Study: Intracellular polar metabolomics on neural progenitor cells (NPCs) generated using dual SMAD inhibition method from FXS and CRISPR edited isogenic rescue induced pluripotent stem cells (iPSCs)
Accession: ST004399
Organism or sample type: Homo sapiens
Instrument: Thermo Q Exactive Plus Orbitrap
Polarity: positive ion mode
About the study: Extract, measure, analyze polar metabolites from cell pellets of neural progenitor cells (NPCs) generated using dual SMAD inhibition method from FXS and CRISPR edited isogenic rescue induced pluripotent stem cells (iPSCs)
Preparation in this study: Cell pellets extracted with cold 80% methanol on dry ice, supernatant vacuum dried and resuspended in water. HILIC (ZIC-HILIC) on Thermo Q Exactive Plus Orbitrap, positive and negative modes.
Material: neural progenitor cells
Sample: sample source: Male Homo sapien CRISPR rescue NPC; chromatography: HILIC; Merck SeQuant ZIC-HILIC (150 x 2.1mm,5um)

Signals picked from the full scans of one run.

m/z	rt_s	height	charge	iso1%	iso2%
797.819	138	4.0e5	-	-	-
709.768	138	4.0e5	3	134	-
757.361	138	3.6e5	-	-	-
675.387	138	3.5e5	-	-	-
713.335	138	3.5e5	-	-	-
693.748	138	3.4e5	3	131	-
737.774	138	3.2e5	3	127	-
704.431	138	2.2e5	-	-	-
805.420	138	1.9e5	-	-	-
748.911	140	5.4e5	-	-	-
708.759	140	5.2e5	-	-	-
739.788	140	4.7e5	-	-	-
679.408	140	3.4e5	-	-	-
638.846	140	3.4e5	-	-	-
682.872	140	3.3e5	-	-	-
796.810	140	3.2e5	3	90	-
430.264	140	3.1e5	-	-	-
842.181	140	2.4e5	-	-	-
664.732	140	2.2e5	-	-	-
724.444	141	6.1e5	3	125	-
783.813	141	6.1e5	-	-	-
768.469	141	6.0e5	3	113	-
739.118	141	5.8e5	1	36	-
452.277	141	5.8e5	-	-	-
782.136	141	4.7e5	-	-	-
767.126	141	4.3e5	3	109	-
723.100	141	3.5e5	3	102	-
680.420	141	3.4e5	3	79	-
642.882	141	2.3e5	-	-	-
811.150	141	1.8e5	3	205	-
783.143	143	4.5e5	-	-	-
695.091	143	3.8e5	-	-	-
798.154	143	3.3e5	-	-	-
705.387	143	3.0e5	-	-	-
504.301	144	2.6e5	-	-	-
753.119	144	2.6e5	-	-	-
769.472	144	2.2e5	-	-	-
158.117	144	1.3e5	-	-	-
490.285	145	5.4e5	-	-	-
534.312	145	4.8e5	-	-	-
402.233	145	4.6e5	-	-	-
460.274	145	4.5e5	1	32	-
558.247	145	4.5e5	-	-	-
578.338	145	3.4e5	-	-	-
126.091	145	1.1e5	-	-	-
446.259	147	5.8e5	-	-	-
372.222	147	5.3e5	-	-	-
239.139	147	5.2e5	-	-	-
416.248	147	5.0e5	-	-	-
657.234	147	1.9e5	-	-	-
388.393	147	1.6e5	-	-	-
174.149	148	1.9e5	-	-	-
307.115	148	1.8e5	-	-	-
358.206	150	3.8e5	-	-	-
525.230	150	1.5e5	-	-	-
91.055	151	4.3e5	-	-	-
520.508	151	3.7e5	1	44	-
323.110	151	7.9e4	-	-	-
237.196	153	2.1e5	-	-	-
481.204	153	1.6e5	-	-	-
569.256	153	8.8e4	-	-	-
118.065	154	1.7e5	-	-	-
211.180	154	8.5e4	-	-	-
127.087	155	4.7e5	-	-	-
192.138	155	2.9e5	-	-	-
172.097	155	1.8e5	-	-	-
204.138	155	1.5e5	-	-	-
150.077	155	1.3e5	-	-	-
393.209	155	1.3e5	-	-	-
451.193	155	1.1e5	-	-	-
759.375	155	8.7e4	-	-	-
137.082	155	8.3e4	-	-	-
613.282	155	8.2e4	-	-	-
798.539	155	8.0e4	-	-	-
247.166	157	4.3e5	-	-	-
437.178	157	2.1e5	-	-	-
128.118	157	8.8e4	-	-	-
122.086	157	8.0e4	-	-	-
363.371	157	6.6e4	-	-	-
181.026	158	4.6e5	-	-	-
386.238	160	3.1e5	-	-	-
521.335	160	9.5e4	-	-	-
123.085	161	5.1e5	-	-	-
497.235	161	4.8e5	-	-	-
212.118	161	2.5e5	-	-	-
332.304	161	1.8e5	-	-	-
477.309	161	1.5e5	-	-	-
373.225	161	1.0e5	-	-	-
178.132	161	1.0e5	-	-	-
248.169	161	7.3e4	-	-	-
132.121	161	5.8e4	-	-	-
138.091	163	2.1e5	-	-	-
161.165	163	1.9e5	-	-	-
277.199	163	1.5e5	-	-	-
546.487	164	1.2e5	-	-	-
495.219	164	7.3e4	-	-	-
173.128	164	5.9e4	-	-	-
91.054	165	4.2e5	-	-	-
240.268	165	1.9e5	-	-	-
83.082	165	1.8e5	-	-	-
106.053	165	7.4e4	-	-	-
242.284	167	1.7e5	-	-	-
198.123	167	7.9e4	-	-	-
72.045	167	6.9e4	-	-	-
126.091	167	6.6e4	-	-	-
100.076	168	1.9e5	-	-	-
332.357	168	1.6e5	-	-	-
158.154	170	2.3e5	-	-	-
140.070	170	1.1e5	-	-	-
168.123	170	8.6e4	-	-	-
206.138	171	1.1e5	-	-	-
179.081	171	6.9e4	-	-	-
213.159	171	6.7e4	-	-	-
124.041	171	6.3e4	-	-	-
298.096	174	5.5e5	-	-	-
105.045	174	1.3e5	-	-	-
192.069	174	6.1e4	-	-	-
111.044	174	5.9e4	-	-	-
223.165	174	5.6e4	-	-	-
223.107	174	5.6e4	-	-	-
171.185	175	1.4e5	-	-	-
498.238	175	1.2e5	-	-	-
454.212	177	1.5e5	-	-	-
150.128	177	1.5e5	-	-	-
281.116	177	9.3e4	-	-	-
182.048	177	8.1e4	-	-	-
248.077	177	7.8e4	-	-	-
586.291	177	7.5e4	-	-	-
400.243	177	6.3e4	-	-	-
184.108	177	5.4e4	-	-	-
328.196	178	4.6e5	-	-	-
327.201	178	4.3e5	-	-	-
342.211	178	3.5e5	1	19	-
74.061	178	3.1e5	-	-	-
363.141	178	1.8e5	-	-	-
87.044	178	1.7e5	-	-	-
178.114	178	1.6e5	-	-	-
467.188	178	1.5e5	-	-	-
542.265	178	1.1e5	-	-	-
119.060	178	1.0e5	-	-	-
341.180	178	9.2e4	-	-	-
428.248	178	9.1e4	-	-	-
163.111	178	7.8e4	-	-	-
340.196	178	7.4e4	-	-	-
299.100	178	7.3e4	-	-	-
284.331	178	6.9e4	-	-	-
131.070	178	6.5e4	-	-	-
176.118	178	6.1e4	-	-	-
408.222	178	6.1e4	-	-	-
692.405	178	5.3e4	-	-	-
805.417	180	6.2e4	-	-	-
278.247	180	5.3e4	-	-	-
761.391	181	8.3e4	-	-	-
270.109	181	7.3e4	-	-	-
267.143	183	1.8e5	-	-	-
284.178	183	1.7e5	-	-	-
105.074	183	1.2e5	-	-	-
119.084	183	7.1e4	-	-	-
208.154	184	1.2e5	-	-	-
177.112	185	1.2e5	-	-	-
222.112	185	6.6e4	-	-	-
147.055	185	6.2e4	-	-	-
592.352	187	8.7e4	-	-	-
124.041	187	8.3e4	-	-	-
329.199	187	7.2e4	-	-	-
190.050	188	7.8e4	-	-	-
355.063	190	2.4e5	-	-	-
186.221	190	1.0e5	-	-	-
124.052	190	1.0e5	-	-	-
208.023	190	9.1e4	-	-	-
356.191	190	9.1e4	-	-	-
303.141	190	8.8e4	-	-	-
400.243	190	7.8e4	-	-	-
118.083	190	7.8e4	-	-	-
175.108	190	6.1e4	-	-	-
79.022	190	5.3e4	-	-	-
305.156	191	3.5e5	-	-	-
284.170	191	3.0e5	-	-	-
393.151	191	2.1e5	-	-	-
348.325	191	1.7e5	-	-	-
219.122	191	1.1e5	-	-	-
311.170	191	1.1e5	-	-	-
263.081	191	8.7e4	-	-	-
89.071	191	7.5e4	-	-	-
115.050	191	7.3e4	-	-	-
131.081	191	7.1e4	-	-	-
296.170	191	6.8e4	-	-	-
128.082	191	5.7e4	-	-	-
139.106	191	5.6e4	-	-	-
171.138	191	5.6e4	-	-	-
261.130	193	3.6e5	-	-	-
298.186	193	3.4e5	-	-	-
91.029	193	2.0e5	-	-	-
256.175	193	1.8e5	-	-	-
254.159	193	1.7e5	-	-	-
407.167	193	1.7e5	-	-	-
323.128	193	1.2e5	-	-	-
319.136	193	9.9e4	-	-	-
333.151	193	8.6e4	-	-	-
177.095	193	8.1e4	-	-	-
